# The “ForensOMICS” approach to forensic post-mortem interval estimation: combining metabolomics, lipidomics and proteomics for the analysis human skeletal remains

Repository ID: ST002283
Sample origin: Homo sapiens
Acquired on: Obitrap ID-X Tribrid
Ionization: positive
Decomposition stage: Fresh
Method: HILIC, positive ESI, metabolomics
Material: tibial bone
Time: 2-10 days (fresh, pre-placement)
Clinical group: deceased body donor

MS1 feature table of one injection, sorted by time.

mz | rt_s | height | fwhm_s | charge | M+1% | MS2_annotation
326.3769 | 131 | 1.2e7 | 2 | 1 | 23 |
621.7684 | 131 | 9.1e6 | 6 | 3 | 104 |
923.6354 | 131 | 7.6e6 | 4 | 2 | 96 |
865.5937 | 131 | 7.3e6 | 4 | 2 | 102 |
887.6069 | 131 | 5.5e6 | 5 | 2 | 93 |
946.6521 | 131 | 2.9e6 | 5 | 1 | 14 |
353.2291 | 131 | 1.7e6 | 4 | 1 | 18 |
348.2736 | 131 | 1.4e6 | 4 | 1 | 18 |
393.2245 | 131 | 7.8e5 | 5 | 1 | 15 |
295.2257 | 131 | 6.6e5 | 4 | - | - | C18H31O3+
683.4685 | 131 | 5.6e5 | 2 | - | - |
209.1376 | 131 | 5.5e5 | 4 | - | - |
351.2141 | 131 | 5.3e5 | 5 | 1 | 11 |
476.3051 | 131 | 4.8e5 | 2 | - | - |
268.1742 | 131 | 4.5e5 | 2 | - | - |
577.3982 | 131 | 4.2e5 | 2 | - | - |
332.3302 | 133 | 1.2e6 | 3 | 1 | 23 |
636.4438 | 134 | 7.7e6 | 5 | 3 | 97 |
597.7494 | 134 | 5.6e6 | 6 | 3 | 95 |
651.1192 | 134 | 5.1e6 | 6 | 3 | 99 |
612.4246 | 134 | 5.0e6 | 5 | 3 | 93 |
304.2989 | 134 | 4.3e6 | 2 | 1 | 21 |
945.6488 | 134 | 4.1e6 | 5 | 2 | 107 |
909.6203 | 134 | 3.3e6 | 3 | 2 | 86 |
298.3459 | 134 | 1.1e6 | 3 | 1 | 25 | C20H44N+
947.1537 | 134 | 1.0e6 | 5 | - | - |
527.9030 | 134 | 3.9e5 | 6 | - | - |
223.1531 | 135 | 4.1e5 | 6 | - | - |
627.0998 | 137 | 2.9e6 | 6 | 3 | 92 |
967.6616 | 137 | 2.8e6 | 5 | 2 | 105 |
989.6741 | 137 | 2.5e6 | 4 | 2 | 87 |
931.6322 | 137 | 2.4e6 | 3 | 2 | 95 |
114.0906 | 137 | 7.1e5 | 2 | - | - | C6H12NO+
256.2987 | 137 | 5.0e5 | 3 | 1 | 17 | C17H38N [M]+
173.4618 | 137 | 4.2e5 | 5 | - | - |
665.7943 | 138 | 3.3e6 | 5 | 3 | 103 |
130.1584 | 138 | 1.2e6 | 10 | - | - |
680.4697 | 138 | 2.6e6 | 6 | - | - |
641.7752 | 138 | 2.3e6 | 6 | 3 | 88 |
681.1382 | 138 | 1.6e6 | 6 | 1 | 4 |
114.0908 | 138 | 1.3e6 | 5 | - | - | C6H12NO+
953.6457 | 138 | 1.1e6 | 6 | 2 | 101 |
991.1786 | 138 | 4.4e5 | 4 | - | - |
680.8039 | 141 | 2.7e6 | 6 | - | - |
695.1451 | 141 | 2.4e6 | 4 | 3 | 106 |
656.4508 | 141 | 2.3e6 | 5 | 3 | 101 |
671.4607 | 141 | 1.3e6 | 6 | 3 | 73 |
709.8206 | 141 | 1.3e6 | 6 | 3 | 104 |
975.6591 | 141 | 1.0e6 | 4 | 2 | 99 |
997.6723 | 141 | 7.9e5 | 5 | 2 | 80 |
290.2468 | 141 | 6.0e5 | 4 | 1 | 17 | C19H32NO+
642.7783 | 141 | 5.3e5 | 7 | - | - |
126.0544 | 142 | 5.4e5 | 29 | - | - | C6H8NO2+
671.1262 | 142 | 1.3e6 | 6 | - | - |
710.4894 | 142 | 8.4e5 | 6 | - | - |
200.2366 | 143 | 2.1e6 | 4 | 1 | 13 |
230.2470 | 143 | 9.7e5 | 4 | 1 | 18 |
685.8014 | 143 | 7.9e5 | 6 | 3 | 111 |
273.1435 | 143 | 3.8e5 | 4 | 1 | 12 | C12H21N2O5+
214.2522 | 144 | 3.8e5 | 4 | 1 | 16 |
724.4961 | 144 | 7.4e5 | 6 | 3 | 134 |
593.4403 | 145 | 7.8e5 | 24 | - | - |
700.4770 | 145 | 7.1e5 | 5 | 3 | 138 |
739.1716 | 145 | 6.6e5 | 4 | 3 | 133 |
715.1524 | 145 | 4.8e5 | 5 | 3 | 117 |
753.8467 | 145 | 4.5e5 | 5 | 3 | 96 |
637.4664 | 147 | 1.0e6 | 21 | - | - |
432.2793 | 147 | 4.0e5 | 22 | - | - |
296.1694 | 149 | 5.7e5 | 4 | 1 | 12 |
298.2003 | 155 | 4.1e5 | 3 | - | - |
312.2007 | 155 | 3.6e5 | 3 | - | - |
344.1808 | 156 | 1.0e6 | 3 | 1 | 14 |
514.0088 | 156 | 5.2e5 | 3 | - | - |
326.2315 | 156 | 4.7e5 | 3 | - | - | C18H32NO4+
501.0140 | 156 | 4.2e5 | 2 | - | - |
351.2157 | 156 | 3.7e5 | 4 | 1 | 20 |
269.1487 | 156 | 3.5e5 | 3 | - | - | C13H21N2O4+
232.0266 | 156 | 1.2e6 | 3 | 1 | 11 | Paracetamol sulfate, C8H9NO5S [M+H]+
245.1123 | 156 | 8.1e5 | 3 | - | - | C10H17N2O5+
371.1596 | 156 | 7.5e5 | 3 | 1 | 25 |
321.1798 | 156 | 7.0e5 | 3 | 1 | 20 | C17H25N2O4+
335.1703 | 157 | 8.5e5 | 3 | 1 | 17 | C16H23N4O4+
144.9816 | 157 | 8.1e5 | 5 | - | - |
385.3784 | 157 | 5.4e5 | 3 | - | - |
286.1388 | 157 | 5.3e5 | 4 | 1 | 12 | C12H20N3O5+
227.1018 | 157 | 4.0e5 | 3 | - | - |
146.9798 | 157 | 3.8e5 | 3 | - | - |
283.1742 | 157 | 5.8e6 | 3 | 1 | 13 |
371.2272 | 157 | 1.0e6 | 3 | 1 | 14 |
415.2537 | 157 | 4.4e5 | 5 | - | - |
243.1331 | 157 | 4.3e5 | 4 | - | - | C11H19N2O4+
300.2007 | 158 | 2.9e6 | 3 | 1 | 12 |
239.1481 | 159 | 1.4e7 | 3 | 1 | 11 |
388.2536 | 159 | 6.9e6 | 3 | 1 | 18 |
432.2793 | 159 | 5.7e6 | 3 | 1 | 21 |
344.2271 | 159 | 5.7e6 | 4 | 1 | 16 |
476.3053 | 159 | 4.8e6 | 4 | 1 | 23 |
520.3312 | 159 | 4.1e6 | 3 | 1 | 21 |
564.3571 | 159 | 2.9e6 | 3 | 1 | 27 |
327.2003 | 159 | 2.7e6 | 4 | 1 | 16 |
608.3834 | 159 | 2.2e6 | 3 | 1 | 30 |
530.1823 | 159 | 1.4e6 | 3 | 1 | 23 |
393.2092 | 159 | 1.1e6 | 2 | 1 | 18 |
349.1826 | 159 | 1.0e6 | 3 | 1 | 16 |
261.1300 | 159 | 9.1e5 | 3 | - | - |
305.1561 | 159 | 8.5e5 | 3 | - | - |
594.1439 | 159 | 8.4e5 | 5 | 1 | 30 |
437.2348 | 159 | 8.1e5 | 2 | 1 | 20 |
256.1746 | 159 | 6.8e5 | 3 | - | - |
481.2608 | 159 | 5.4e5 | 2 | 1 | 28 |
294.1051 | 159 | 4.5e5 | 5 | - | - |
195.1221 | 159 | 3.7e7 | 3 | 1 | 8 |
217.1039 | 159 | 4.6e6 | 3 | 1 | 9 |
133.0855 | 159 | 3.1e6 | 3 | 1 | 6 |
160.1691 | 159 | 1.9e6 | 2 | 1 | 10 | C9H22NO+
240.1797 | 159 | 1.7e6 | 3 | 1 | 12 |
652.4096 | 159 | 1.7e6 | 3 | 1 | 30 |
177.1116 | 159 | 1.3e6 | 3 | 1 | 9 |
696.4354 | 159 | 1.2e6 | 3 | 1 | 30 |
139.1351 | 159 | 9.8e5 | 3 | 1 | 8 |
408.1682 | 159 | 8.6e5 | 4 | - | - |
284.2058 | 159 | 7.4e5 | 3 | 1 | 16 |
401.2613 | 159 | 7.0e5 | 4 | - | - |
740.4615 | 159 | 6.7e5 | 4 | 1 | 36 |
157.1694 | 159 | 6.0e5 | 2 | - | - | C9H21N2+
410.1661 | 159 | 5.3e5 | 4 | - | - |
581.1487 | 159 | 4.9e5 | 5 | 1 | 21 |
379.2484 | 159 | 3.7e5 | 3 | 2 | 43 |
290.2680 | 159 | 3.6e5 | 3 | - | - | C16H36NO3+
173.4619 | 159 | 3.5e5 | 3 | - | - |
130.1586 | 161 | 4.7e6 | 3 | 1 | 8 |
445.2872 | 161 | 1.4e6 | 3 | 2 | 45 |
467.3001 | 161 | 1.2e6 | 4 | 2 | 40 |
423.2744 | 161 | 9.8e5 | 4 | 2 | 49 |
784.4874 | 161 | 5.7e5 | 4 | 1 | 32 |
828.5135 | 161 | 4.2e5 | 2 | 1 | 40 |
601.2808 | 161 | 4.0e5 | 2 | - | - |
264.1310 | 162 | 5.1e5 | 4 | - | - |
173.0779 | 163 | 3.0e6 | 4 | 1 | 7 |
151.0960 | 163 | 2.1e6 | 4 | 1 | 7 |
489.3132 | 163 | 9.1e5 | 4 | 2 | 42 |
511.3260 | 163 | 8.6e5 | 5 | 2 | 53 |
533.3390 | 163 | 8.4e5 | 5 | 2 | 60 |
555.3519 | 164 | 1.1e6 | 5 | 2 | 56 |
130.1585 | 164 | 1.1e6 | 2 | - | - |
577.3648 | 165 | 1.3e6 | 4 | 2 | 52 |
330.1649 | 165 | 4.4e5 | 4 | 1 | 11 | C14H24N3O6+
123.0548 | 166 | 3.2e6 | 3 | 1 | 7 | Nicotinamide, C6H6N2O [M+H]+
599.3779 | 166 | 1.5e6 | 5 | 2 | 55 |
643.4041 | 168 | 2.0e6 | 5 | 2 | 62 |
621.3909 | 168 | 1.6e6 | 5 | 2 | 62 |
665.4173 | 168 | 2.3e6 | 4 | 2 | 70 |
687.4301 | 168 | 1.8e6 | 5 | 2 | 66 |
227.1747 | 168 | 8.0e5 | 3 | 1 | 14 | C12H23N2O2+
206.1380 | 169 | 1.7e6 | 5 | 1 | 10 | Dexpanthenol, C9H19NO4 [M+H]+
464.2983 | 169 | 6.4e5 | 4 | 3 | 65 |
121.0392 | 170 | 3.6e6 | 5 | 1 | 7 | C6H5N2O+
139.0497 | 170 | 1.8e6 | 5 | 1 | 6 | C6H7N2O2+
709.4431 | 170 | 1.4e6 | 5 | 2 | 72 |
478.9737 | 170 | 8.8e5 | 5 | 3 | 67 |
731.4563 | 171 | 1.3e6 | 5 | 2 | 79 |
493.6491 | 171 | 1.0e6 | 5 | 3 | 89 |
508.3239 | 171 | 1.2e6 | 5 | 3 | 77 |
753.4688 | 171 | 1.2e6 | 5 | 2 | 79 |
228.1334 | 171 | 3.5e5 | 6 | 1 | 11 | C10H18N3O3+
522.9992 | 172 | 1.2e6 | 6 | 3 | 73 |
775.4818 | 172 | 9.4e5 | 6 | 2 | 71 |
797.4946 | 173 | 5.5e5 | 7 | 2 | 81 |
253.0784 | 174 | 1.2e6 | 4 | 1 | 14 |
537.6745 | 174 | 1.1e6 | 6 | 3 | 83 |
552.3498 | 174 | 1.0e6 | 7 | 3 | 83 |
145.0966 | 174 | 4.0e5 | 12 | - | - |
231.0966 | 174 | 1.0e6 | 4 | 1 | 7 | C9H15N2O5+
567.0249 | 175 | 9.2e5 | 6 | 3 | 89 |
819.5076 | 175 | 5.7e5 | 7 | 2 | 71 |
581.7004 | 175 | 8.4e5 | 5 | 3 | 90 |
841.5204 | 175 | 5.9e5 | 5 | 2 | 72 |
596.3759 | 176 | 7.7e5 | 6 | 3 | 83 |
220.1171 | 176 | 4.5e5 | 5 | - | - | pantothenic acid, C9H17NO5 [M+H]+
863.5334 | 176 | 4.3e5 | 5 | 2 | 77 |
173.4596 | 176 | 3.8e5 | 2 | - | - |
130.1584 | 178 | 6.9e6 | 5 | 1 | 9 |
362.2528 | 178 | 1.0e6 | 5 | 1 | 19 | C18H36NO6+
611.0513 | 178 | 5.7e5 | 6 | 3 | 105 |
384.2350 | 178 | 5.2e5 | 4 | 1 | 17 | C18H35NNaO6+
326.2314 | 178 | 3.8e5 | 5 | 1 | 20 | C18H32NO4+
625.7268 | 178 | 4.8e5 | 6 | 3 | 103 |
640.4021 | 178 | 4.0e5 | 5 | 3 | 81 |
197.1753 | 179 | 6.8e5 | 4 | 1 | 11 |
267.1305 | 179 | 4.9e5 | 4 | - | - |
103.0861 | 181 | 4.8e5 | 2 | - | - |
214.1178 | 181 | 3.8e5 | 3 | 1 | 10 | C9H16N3O3+
225.1226 | 181 | 3.6e5 | 4 | - | - | C11H17N2O3+
145.0966 | 182 | 8.5e6 | 3 | 1 | 7 |
127.0861 | 182 | 1.0e6 | 3 | 1 | 6 |
167.0785 | 182 | 4.6e5 | 3 | - | - | C6H12N2NaO2+
126.0544 | 183 | 6.1e5 | 13 | - | - | C6H8NO2+
703.5727 | 183 | 3.9e5 | 6 | 1 | 45 |
427.2176 | 186 | 6.1e5 | 5 | - | - |
485.2593 | 187 | 1.3e7 | 4 | 1 | 25 |
